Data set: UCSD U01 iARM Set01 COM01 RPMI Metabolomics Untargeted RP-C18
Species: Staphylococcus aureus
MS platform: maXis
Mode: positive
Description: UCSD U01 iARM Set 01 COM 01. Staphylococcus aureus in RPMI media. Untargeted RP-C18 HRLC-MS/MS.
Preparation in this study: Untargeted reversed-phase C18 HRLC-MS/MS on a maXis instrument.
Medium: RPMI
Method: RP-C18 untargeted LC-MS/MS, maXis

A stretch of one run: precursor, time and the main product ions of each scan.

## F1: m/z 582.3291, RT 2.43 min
+++ (>30%): m/z 129.1080 215.1442 582.3293
++ (5-30%): m/z 84.0873 129.0722 130.1108 216.1471 240.1039 240.1392 343.2384 351.1707 368.1976 465.2503
+ (<5%): m/z 70.0728 195.0824 212.1085 239.1555 241.1422 352.1742 483.2614 564.3187 565.3076

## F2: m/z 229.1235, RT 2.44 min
+++ (>30%): m/z 72.0881 84.0509
++ (5-30%): m/z 70.0725 86.1035 116.0762 118.0918 138.0975 183.1190
+ (<5%): m/z 84.0876 85.0521 141.1079 155.1225

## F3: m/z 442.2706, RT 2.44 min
+++ (>30%): m/z 230.1186 244.1344
++ (5-30%): m/z 70.0722 86.1031 130.0554 133.0669 147.0821 173.1341 185.1702 213.0922 227.1081 231.1215 245.1375
+ (<5%): m/z 169.1385 197.1338 213.1653 214.0956

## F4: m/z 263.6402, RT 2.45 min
+++ (>30%): m/z 110.0774
++ (5-30%): m/z 70.0722 84.0508 86.1031 96.0506 111.0790 129.1080 130.0920 142.0556 147.1183 166.0668 227.1192 244.1706
+ (<5%): m/z 84.0874 93.0512 130.0551 143.1246 157.1404 178.1388 209.1078 223.1619 255.1390

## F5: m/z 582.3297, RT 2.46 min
+++ (>30%): m/z 129.1081 215.1443 582.3298
++ (5-30%): m/z 84.0874 129.0722 130.1111 216.1473 240.1041 240.1395 343.2389 351.1718 368.1983 465.2506
+ (<5%): m/z 70.0724 195.0816 212.1087 241.1423 352.1745 466.2533 564.3187 565.3063

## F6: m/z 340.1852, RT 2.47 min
+++ (>30%): m/z 110.0771 155.0981 266.1301 323.1512
++ (5-30%): m/z 70.0723 84.0509 84.0874 86.1032 111.0805 129.1083 130.0549 147.0818 186.0946 227.1101 244.1342 244.1714 248.1219 249.1032 260.1201 288.1156 305.1405 306.1403

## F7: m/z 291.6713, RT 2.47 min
+++ (>30%): m/z 84.0514 84.0874 129.1080 240.1391
++ (5-30%): m/z 70.0722 86.1038 87.1060 110.0782 115.0928 118.0929 120.0874 129.0712 130.0723 130.1119 139.0926 146.0654 169.1392 195.1170 215.1456 222.1289 241.1406 254.1548

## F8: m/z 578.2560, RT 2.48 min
+++ (>30%): m/z 129.1081 215.1444
++ (5-30%): m/z 84.0871 182.0499 183.1549 211.1495 240.1033 240.1396 263.0747 316.1915 343.2392 351.1715 368.1985 465.2513
+ (<5%): m/z 70.0723 129.0723 171.0819 195.0820 212.1085 229.1591 428.2186 564.3200

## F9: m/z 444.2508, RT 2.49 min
+++ (>30%): m/z 147.0823 244.1346
++ (5-30%): m/z 70.0725 86.1030 130.0557 173.1340 213.0925 227.1083 230.1191 245.1379
+ (<5%): m/z 133.0668 148.0853 169.1397 174.1373 185.1710 201.1294 231.1222

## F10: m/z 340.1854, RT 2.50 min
+++ (>30%): m/z 110.0775 155.0985 266.1299 305.1409 323.1507
++ (5-30%): m/z 70.0724 84.0514 86.1030 129.1083 130.0560 147.0823 186.0933 221.1086 227.1079 244.1346 244.1729 248.1187 249.1040 260.1198 267.1320 287.1300 288.1147

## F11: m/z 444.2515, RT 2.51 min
+++ (>30%): m/z 147.0825 244.1351
++ (5-30%): m/z 70.0725 86.1033 130.0560 173.1345 227.1085 245.1380
+ (<5%): m/z 148.0854 169.1395 174.1375 201.1291 230.1199

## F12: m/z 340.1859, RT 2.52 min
+++ (>30%): m/z 110.0774 155.0988 266.1307 305.1418 323.1520
++ (5-30%): m/z 70.0726 84.0515 86.1031 111.0804 130.0561 147.0825 186.0929 221.1088 227.1081 244.1348 248.1195 249.1040 260.1202 267.1335 287.1305 288.1144 306.1319

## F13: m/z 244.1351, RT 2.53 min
+++ (>30%): m/z 70.0727 84.0513 84.0876 120.0866 130.0558 147.0827
++ (5-30%): m/z 86.1047 101.0759 103.0610 110.0766 115.0947 129.1077 130.0923 131.0627 147.1185 197.1334 227.1089 244.1348
+ (<5%): m/z 111.0799 141.1111 144.0874 217.1417

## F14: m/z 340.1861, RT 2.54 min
+++ (>30%): m/z 110.0777 155.0992 266.1310 288.1154 305.1417 323.1523
++ (5-30%): m/z 70.0727 84.0517 86.1031 111.0802 130.0561 147.0827 186.0934 221.1097 227.1085 244.1351 248.1205 249.1044 260.1201 267.1334 287.1312 306.1327

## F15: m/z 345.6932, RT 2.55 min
+++ (>30%): m/z 84.0875 86.1034 129.1086 130.0926 147.1191 173.1345 262.1456
++ (5-30%): m/z 72.0885 101.0777 110.0779 122.0777 128.1133 142.1288 155.1242 185.0612 187.1500 201.1296 203.0715 209.0983 226.1246 244.1356 245.1198

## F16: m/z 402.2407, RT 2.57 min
+++ (>30%): m/z 86.1035 129.1084 133.0671 171.1191
++ (5-30%): m/z 72.0881 143.1244 157.1035 215.1081 232.1348 270.1877 289.1553
+ (<5%): m/z 70.0729 87.0624 87.1068 110.0773 116.0407 130.1105 134.0705 158.1088 172.1205 225.1659 271.1466

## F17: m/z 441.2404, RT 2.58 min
+++ (>30%): m/z 169.1397 197.1346 227.1089 244.1349
++ (5-30%): m/z 70.0725 116.0769 130.0566 147.0829 170.1429 173.1346 198.1372 201.1300 228.1121 229.1237 230.1198 326.1776 327.1805
+ (<5%): m/z 86.1034 181.1026 209.0981 245.1210 441.2417

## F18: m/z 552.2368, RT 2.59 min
+++ (>30%): m/z 136.0820 203.1088
++ (5-30%): m/z 70.0726 137.0853 159.0829 187.0776 204.1121 245.1196 366.1732
+ (<5%): m/z 91.0614 110.0776 119.0548 185.0986 233.1356 244.1363 350.1400

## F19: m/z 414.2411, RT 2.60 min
+++ (>30%): m/z 147.0826 244.1356
++ (5-30%): m/z 70.0727 86.1034 130.0563 143.1243 213.1299 227.1094 245.1383
+ (<5%): m/z 116.0768 129.1086 148.0855 183.1553

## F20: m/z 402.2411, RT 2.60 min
+++ (>30%): m/z 86.1032 110.0779 129.1082 133.0674 143.1232 171.1197
++ (5-30%): m/z 70.0719 72.0888 84.0511 84.0876 87.1079 102.0610 116.0775 156.0838 157.1039 175.1250 183.1558 189.0923 215.1441 239.1578 240.1437 391.2002

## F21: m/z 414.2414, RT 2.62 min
+++ (>30%): m/z 147.0829 244.1357
++ (5-30%): m/z 70.0726 86.1036 130.0565 143.1244 183.1553 213.1292 227.1093 245.1380
+ (<5%): m/z 84.0516 110.0778 115.0929 116.0772 129.1083 131.0597 144.1270 148.0857 171.1192 211.1500 214.1327 246.1435

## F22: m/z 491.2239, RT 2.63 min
+++ (>30%): m/z 182.0511 229.1610
++ (5-30%): m/z 70.0728 154.0561 171.0827 183.0544 183.1554 199.0775 230.1637 244.1357 246.0498 263.0759 427.2261
+ (<5%): m/z 101.0300 120.0871 136.0449 153.0719 164.0404 176.0440 181.0674 221.0649 341.1900

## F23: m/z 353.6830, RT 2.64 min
+++ (>30%): m/z 84.0879 104.0593 127.0928 129.1085 130.0925 147.1193
++ (5-30%): m/z 82.0720 84.0508 86.1037 102.0617 155.0882 175.0965 181.0669 188.0801 199.0779 201.1298 217.0877 227.0723 233.1022 245.0834 260.2031 261.0965

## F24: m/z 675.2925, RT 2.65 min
+++ (>30%): m/z 332.1525
++ (5-30%): m/z 70.0729 157.1040 185.0988 217.0885 227.0730 235.0991 244.1360 245.0838 314.1417 333.1554
+ (<5%): m/z 148.0671 199.0782 236.1019 246.0871 298.1471 344.1530 431.2214 504.2535 675.2928

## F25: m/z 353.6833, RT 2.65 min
+++ (>30%): m/z 84.0882 86.1036 104.0597 127.0930 129.1090 130.0930 147.1194 175.0967
++ (5-30%): m/z 82.0727 84.0513 110.0780 155.0882 181.0680 188.0804 199.0788 201.1301 217.0889 227.0730 233.1020 245.0834 260.2031 261.0964

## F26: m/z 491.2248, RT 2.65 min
+++ (>30%): m/z 182.0515 229.1615
++ (5-30%): m/z 70.0730 154.0566 164.0411 171.0832 183.0546 183.1558 199.0784 230.1646 246.0496 263.0765 427.2265
+ (<5%): m/z 101.0301 120.0869 136.0457 153.0724 176.0445 181.0678 221.0659 244.1360 341.1892

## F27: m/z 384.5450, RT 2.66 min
+++ (>30%): m/z 70.0730 110.0781 155.0995 259.1423 266.1316 314.6587 363.1849
++ (5-30%): m/z 84.0516 101.0777 164.1139 181.1039 183.1558 207.1314 207.1553 217.1252 235.1261 237.1328 244.1728 249.1047 267.1343 315.1602 345.1742

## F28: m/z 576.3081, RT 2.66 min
+++ (>30%): m/z 217.1254 266.1317 314.1783 314.6590 363.1852
++ (5-30%): m/z 70.0729 101.0779 110.0781 155.0995 183.1562 218.1282 235.1257 249.1048 259.1427 315.1746 364.1877 405.7303 419.7279 420.2294 428.2224 500.2448 573.3240

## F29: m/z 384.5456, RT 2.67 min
+++ (>30%): m/z 70.0730 110.0782 155.0999 266.1324 314.6594
++ (5-30%): m/z 84.0518 101.0781 164.1143 181.1046 183.1564 207.1317 207.1556 217.1254 235.1262 237.1335 244.1728 249.1058 259.1432 267.1352 315.1611 345.1753 363.1858

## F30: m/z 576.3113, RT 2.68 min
+++ (>30%): m/z 217.1257 266.1321 314.1788 314.6595 363.1858
++ (5-30%): m/z 70.0729 101.0778 110.0782 155.0997 183.1564 218.1282 235.1260 249.1054 259.1430 315.1756 364.1883 405.7308 419.7288 420.2300 428.2223 500.2453 573.3232

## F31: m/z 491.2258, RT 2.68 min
+++ (>30%): m/z 182.0519 229.1620
++ (5-30%): m/z 70.0731 101.0305 154.0571 164.0410 171.0836 183.0549 183.1564 199.0784 230.1651 246.0508 263.0769 427.2273
+ (<5%): m/z 136.0463 153.0728 172.0869 176.0444 181.0679 221.0665 409.2163 410.2028

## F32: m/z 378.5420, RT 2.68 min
+++ (>30%): m/z 136.0826
++ (5-30%): m/z 70.0730 84.0877 86.1039 110.0779 116.0774 120.0882 129.1089 137.0863 155.0889 207.1564 235.1509 244.1729
+ (<5%): m/z 72.0892 127.0936 130.0933 147.1196 164.1137 167.0879 186.1308 195.0832 233.1357

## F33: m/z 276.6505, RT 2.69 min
+++ (>30%): m/z 110.0779
++ (5-30%): m/z 70.0730 82.0727 84.0517 86.1038 111.0807 120.0872 128.0777 129.1083 139.0939 167.0888 169.1401 185.0993 227.1212
+ (<5%): m/z 83.0679 84.0876 93.0521 143.1244 156.0818 223.1616 231.1201 244.1736

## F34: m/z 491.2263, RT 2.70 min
+++ (>30%): m/z 182.0520 229.1623
++ (5-30%): m/z 70.0731 101.0302 154.0571 164.0415 171.0836 181.0677 183.0551 183.1566 199.0788 230.1651 246.0506 263.0771 427.2278
+ (<5%): m/z 136.0463 153.0731 172.0865 176.0449 221.0668 409.2179 410.2019

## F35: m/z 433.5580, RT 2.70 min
+++ (>30%): m/z 70.0728 84.0518 101.0779 110.0782 183.1562 207.1310 217.1259 221.1105 235.1263 266.1328 278.1500 285.1094 310.1508 332.6611 349.1713 363.1852 374.1800 388.1777 388.6794 413.1686
++ (5-30%): m/z 169.1402 324.1487

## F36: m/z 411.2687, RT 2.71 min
+++ (>30%): m/z 213.1306
++ (5-30%): m/z 70.0729 116.0774 129.1094 171.1564 214.1336
+ (<5%): m/z 72.0886 110.0782 199.1514

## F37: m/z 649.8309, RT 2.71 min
+++ (>30%): m/z 217.1257 314.1788
++ (5-30%): m/z 171.1198 215.1462 217.0909 221.1110 229.1251 235.1259 243.1414 244.1396 285.1086 315.1821 349.1698 363.1866 388.1775 388.6789 413.1685 493.2473 493.7493 573.3254 647.2832 649.8311

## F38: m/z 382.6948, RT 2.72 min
+++ (>30%): m/z 70.0733 110.0783 147.1197 155.0986 167.0885 195.0836 196.0674 217.1399 244.1732 266.1322
++ (5-30%): m/z 84.0516 102.0620 120.0876 129.1093 130.0932 178.0568 183.1564 235.1255 259.1437 264.1418 314.6595 363.1851

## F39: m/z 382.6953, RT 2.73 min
+++ (>30%): m/z 70.0732 110.0785 147.1201 167.0888 195.0840 196.0680 217.1408 244.1733
++ (5-30%): m/z 84.0519 102.0620 120.0883 129.1094 130.0934 155.0985 178.0571 181.1044 185.0995 213.0943 226.1626 245.1762 264.1423 266.1328

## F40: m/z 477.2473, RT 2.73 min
+++ (>30%): m/z 150.0623 151.0698 157.1045 229.1623
++ (5-30%): m/z 70.0733 124.0467 168.0728 185.0996 214.0608 230.1655 249.0982
+ (<5%): m/z 74.0681 113.0779 152.0734 158.1072 167.0890 183.1568 188.0447 215.0639 312.1994 369.2222 413.2498

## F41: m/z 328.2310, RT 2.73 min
+++ (>30%): m/z 86.1039 116.0776 185.1723
++ (5-30%): m/z 70.0732 72.0887 84.0884 110.0784 129.1090 183.1570 186.1762 213.1666 229.1620 244.1725
+ (<5%): m/z 84.0526 87.1067 117.0816 130.0735 147.1189 175.0979 187.1516 197.1364 226.1649

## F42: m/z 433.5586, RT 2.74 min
+++ (>30%): m/z 70.0731 84.0521 86.1042 101.0778 110.0784 129.1088 169.1410 183.1562 217.1259 221.1110 233.1388 235.1270 278.1525 285.1081 298.1850 310.1508 332.6620 349.1691 363.1863 388.1785 388.6795 413.1703

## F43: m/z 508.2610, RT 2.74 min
+++ (>30%): m/z 110.0783 227.1213 391.2178 508.2617
++ (5-30%): m/z 86.1038 111.0809 156.0842 209.1105 228.1239 392.2205 419.2131 420.2154 437.2229
+ (<5%): m/z 93.0519 138.0735 166.0683 181.1154 223.1628 251.1581 254.1576 373.2074 490.2510

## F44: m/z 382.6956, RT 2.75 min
+++ (>30%): m/z 70.0731 147.1203 167.0890 195.0841 196.0684 217.1413 244.1737
++ (5-30%): m/z 84.0520 84.0885 102.0623 115.0462 120.0880 129.1096 130.0937 178.0575 181.1048 185.0997 213.0946 226.1632 245.1366 245.1769 264.1423

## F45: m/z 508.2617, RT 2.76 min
+++ (>30%): m/z 110.0786 227.1217 391.2182 508.2623
++ (5-30%): m/z 86.1041 111.0812 156.0842 209.1109 228.1244 392.2209 419.2136 420.2160 437.2234
+ (<5%): m/z 138.0735 166.0688 181.1156 223.1632 251.1580 254.1580 373.2075 490.2518

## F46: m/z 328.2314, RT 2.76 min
+++ (>30%): m/z 86.1040 116.0778 185.1726
++ (5-30%): m/z 70.0734 72.0888 186.1763 213.1678 229.1626
+ (<5%): m/z 69.0779 84.0884 87.1070 110.0781 117.0810 129.1094 183.1565

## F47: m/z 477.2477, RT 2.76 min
+++ (>30%): m/z 150.0625 151.0701 157.1047 214.1268 229.1621 243.1412
++ (5-30%): m/z 70.0735 86.1044 102.0620 110.0795 129.1096 132.1087 168.0733 169.1053 197.0995 197.1359 214.0604 216.1057 230.1658 244.1007 244.1733 249.0983

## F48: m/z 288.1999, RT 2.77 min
+++ (>30%): m/z 86.1039 129.1095
++ (5-30%): m/z 70.0735 72.0886 84.0890 116.0775 118.0933 130.0724 143.1253 159.0996 171.1203 175.1152
+ (<5%): m/z 69.0778 87.1062 110.0791 112.0843 120.0874 139.0950 157.1052 170.0664 179.1261 188.0790

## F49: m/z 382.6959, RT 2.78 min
+++ (>30%): m/z 70.0733 147.1202 167.0891 195.0841 196.0683 215.1471 217.1413 244.1737
++ (5-30%): m/z 84.0520 84.0884 102.0623 120.0880 127.0938 129.1093 130.0935 155.0894 178.0574 185.0998 213.0949 226.1629 245.1768 264.1424

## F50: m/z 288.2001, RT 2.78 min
+++ (>30%): m/z 86.1039 129.1094
++ (5-30%): m/z 69.0784 72.0887 118.0938 143.1255 171.1214 175.1151
+ (<5%): m/z 70.0732 84.0891 87.1069 110.0775 116.0787 120.0879 130.0726 157.1041

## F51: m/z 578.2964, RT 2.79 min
+++ (>30%): m/z 229.1628 376.1992
++ (5-30%): m/z 70.0733 120.0553 175.0991 175.1131 185.0999 203.1091 217.1273 230.1659 245.1023 259.0828 267.1422 268.1384 312.2009 314.1798 332.1366 350.1472 358.1877 377.2023 428.2242 514.2982

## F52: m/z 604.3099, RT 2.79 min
+++ (>30%): m/z 136.0832 169.1411 197.1363 203.1104 217.0898 227.1108 231.1056 233.1364 245.0852 261.1317 326.1797 346.1336 360.2011 441.2441 489.2451 604.3102
++ (5-30%): m/z 243.1418 244.1377 262.1349 327.1829 461.2501 490.2477

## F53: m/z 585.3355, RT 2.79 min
+++ (>30%): m/z 226.1269 227.1111 344.1909
++ (5-30%): m/z 70.0734 86.1043 101.0782 131.1251 148.0676 169.1414 197.1364 198.1321 199.1156 225.1322 229.1264 242.1579 247.1370 314.1800 325.1954 339.2119 345.1939 486.2673 585.3362

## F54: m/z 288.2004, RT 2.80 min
+++ (>30%): m/z 86.1041
++ (5-30%): m/z 72.0889 118.0935 129.1096 143.1258 175.1156
+ (<5%): m/z 69.0777 87.1073 157.1043 171.1210

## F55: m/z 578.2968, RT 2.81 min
+++ (>30%): m/z 229.1629 314.1800 376.1992
++ (5-30%): m/z 70.0733 120.0553 127.0939 175.0984 185.0999 203.1084 217.1280 230.1660 259.0829 266.1324 268.1380 312.2013 314.6612 331.1715 332.1367 350.1472 363.1873 428.2245 514.2983

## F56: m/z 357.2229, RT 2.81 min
+++ (>30%): m/z 84.0521 84.0885 86.1041 115.0939 129.1096 148.0678 226.1268
++ (5-30%): m/z 70.0737 101.0786 102.0624 130.0573 181.1414 183.1571 197.1364 198.1317 210.1682 227.1300 228.1784 294.1911 325.2327 339.2110 342.2602

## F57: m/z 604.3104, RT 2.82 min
+++ (>30%): m/z 136.0829 169.1413 197.1362 227.1107 233.1365 244.1376 261.1317 326.1802 360.2015 441.2448 489.2452 604.3114
++ (5-30%): m/z 70.0733 116.0779 203.1102 229.1263 245.1228 262.1349 327.1829 342.1904 461.2506 490.2487

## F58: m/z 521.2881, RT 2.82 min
+++ (>30%): m/z 129.1095 201.1313 217.1261 245.1210 314.1798
++ (5-30%): m/z 70.0735 72.0890 84.0884 86.1043 102.0626 110.0783 199.1146 215.1466 226.1278 227.1190 229.1262 231.1067 244.1371 246.1252 259.1005 358.1726 443.2252

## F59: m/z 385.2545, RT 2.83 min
+++ (>30%): m/z 127.0941 155.0896 215.1473
++ (5-30%): m/z 70.0733 86.1042 110.0789 169.1414 216.1503 272.1693
+ (<5%): m/z 128.0971 143.1254 156.0923 167.0894 171.1210 183.1573 226.1629 244.1737 254.1592 255.1423 266.1339 273.1724

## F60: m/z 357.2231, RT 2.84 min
+++ (>30%): m/z 84.0522 84.0885 86.1041 115.0940 129.1096 148.0681 198.1318 226.1270
++ (5-30%): m/z 70.0731 101.0785 102.0625 130.0572 181.1414 183.1219 183.1568 197.1370 200.1839 210.1680 228.1789 294.1908 325.2323 342.2576

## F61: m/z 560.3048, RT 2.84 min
+++ (>30%): m/z 203.1107 217.1266 231.1059
++ (5-30%): m/z 70.0734 218.1295 232.1091 330.2117
+ (<5%): m/z 86.1041 140.0783 168.0732 185.0999 199.1154 204.1137 344.1913

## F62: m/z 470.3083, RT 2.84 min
+++ (>30%): m/z 147.0841 169.1413 183.1571 211.1521 357.2230
++ (5-30%): m/z 70.0734 86.1040 110.0783 127.0938 129.1094 130.0573 155.0892 184.1603 197.1362 212.1549 226.1637 254.1597 260.1691 302.1793 339.2481 358.2264 470.3089

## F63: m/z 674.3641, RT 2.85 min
+++ (>30%): m/z 244.1377
++ (5-30%): m/z 147.0842 233.1369 245.1404 261.1323 268.1745 407.2036 504.2571 505.2608
+ (<5%): m/z 70.0733 143.1257 171.1210 215.1475 227.1108 234.1414 674.3647
